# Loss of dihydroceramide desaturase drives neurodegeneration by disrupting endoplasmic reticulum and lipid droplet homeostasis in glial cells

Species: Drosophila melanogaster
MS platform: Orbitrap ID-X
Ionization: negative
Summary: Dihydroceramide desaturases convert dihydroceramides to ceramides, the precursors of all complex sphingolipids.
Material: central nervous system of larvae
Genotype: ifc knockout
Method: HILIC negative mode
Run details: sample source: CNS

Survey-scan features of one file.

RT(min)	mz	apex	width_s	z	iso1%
1.03	233.155	8.6e4	5	-	-
1.03	185.081	8.4e4	5	-	-
1.03	143.071	8.4e4	8	-	-
1.03	91.030	8.4e4	40	-	-
1.03	99.020	7.8e4	10	-	-
1.03	297.047	7.6e4	7	-	-
1.03	130.087	7.4e4	8	-	-
1.03	103.040	7.1e4	12	-	-
1.03	112.051	6.3e4	8	-	-
1.03	126.904	6.0e4	7	-	-
1.05	283.264	1.2e8	7	1	19
1.05	255.233	1.9e7	7	1	19
1.05	661.529	8.9e5	7	1	38
1.05	715.610	8.9e5	5	1	44
1.05	356.280	7.8e5	7	-	-
1.05	372.275	7.5e5	7	1	18
1.05	633.497	5.8e5	7	-	-
1.05	301.166	5.3e5	7	-	-
1.05	329.270	5.2e5	7	-	-
1.05	384.304	4.4e5	7	-	-
1.05	297.243	4.0e5	7	1	24
1.05	269.249	4.0e5	7	1	11
1.05	413.197	3.2e5	5	-	-
1.05	375.275	3.0e5	7	-	-
1.05	389.291	2.7e5	7	-	-
1.05	279.233	2.4e5	7	-	-
1.05	299.259	1.9e5	7	-	-
1.05	277.218	1.3e5	7	-	-
1.05	418.317	1.3e5	5	-	-
1.05	112.985	1.3e5	25	-	-
1.05	299.026	1.2e5	7	-	-
1.05	395.244	8.9e4	8	-	-
1.05	297.280	7.2e4	13	-	-
1.05	71.067	7.1e4	7	-	-
1.05	241.056	5.2e4	8	-	-
1.05	199.097	5.0e4	12	-	-
1.05	98.025	4.7e4	15	-	-
1.05	435.151	4.2e4	8	-	-
1.05	95.980	4.0e4	38	-	-
1.05	166.052	3.4e4	10	-	-
1.05	107.025	3.2e4	8	-	-
1.05	88.004	3.1e4	13	-	-
1.08	818.556	3.1e5	7	1	49
1.08	225.008	9.0e4	15	-	-
1.08	821.575	8.1e4	7	-	-
1.08	128.035	6.5e4	10	-	-
1.08	173.044	5.9e4	10	-	-
1.08	121.028	5.7e4	10	-	-
1.08	270.812	4.6e4	10	-	-
1.08	137.940	3.8e4	10	-	-
1.08	178.050	3.8e4	13	-	-
1.08	167.038	3.6e4	12	-	-
1.08	89.024	2.8e4	13	-	-
1.08	134.047	2.6e4	13	-	-
1.11	792.540	3.0e5	7	-	-
1.11	790.524	2.5e5	7	1	44
1.11	239.051	1.1e5	5	-	-
1.11	293.070	1.1e5	7	-	-
1.11	83.025	8.3e4	8	-	-
1.11	129.055	7.6e4	10	-	-
1.11	226.181	7.3e4	5	-	-
1.11	145.050	6.7e4	8	-	-
1.11	88.040	5.6e4	44	-	-
1.11	764.509	5.1e4	5	-	-
1.11	817.543	4.5e4	5	-	-
1.11	794.544	3.7e4	5	-	-
1.11	143.035	2.8e4	13	-	-
1.13	94.980	1.1e5	17	-	-
1.13	130.931	4.5e4	13	-	-
1.13	91.021	3.6e4	30	-	-
1.16	203.065	1.0e6	5	-	-
1.16	478.294	9.2e4	7	-	-
1.16	85.029	5.9e4	7	-	-
1.16	68.014	5.2e4	10	-	-
1.16	91.030	4.4e4	7	-	-
1.16	205.061	3.6e4	7	-	-
1.19	103.040	8.6e4	7	-	-
1.19	159.082	7.3e4	5	-	-
1.19	76.970	3.0e4	18	-	-
1.22	75.008	4.1e5	7	-	-
1.22	91.022	1.6e5	7	-	-
1.22	128.035	1.5e5	9	1	7
1.22	75.008	1.1e5	8	-	-
1.22	87.009	9.2e4	7	-	-
1.22	237.062	4.7e4	10	-	-
1.25	114.020	2.7e4	10	-	-
1.28	97.041	4.9e4	16	-	-
1.28	115.004	4.0e4	5	-	-
1.31	166.054	1.4e5	21	-	-
1.34	75.009	9.7e5	15	-	-
1.34	75.008	2.7e5	15	-	-
1.34	163.033	4.4e4	7	1	4
1.37	109.041	3.5e4	13	-	-
1.40	104.025	3.4e4	7	-	-
1.40	131.061	2.9e4	16	1	6
1.43	83.025	4.2e4	7	-	-
1.49	163.034	7.1e4	11	1	7
1.49	114.936	4.4e4	11	-	-
1.49	109.041	4.1e4	9	-	-
1.49	99.020	3.6e4	16	-	-
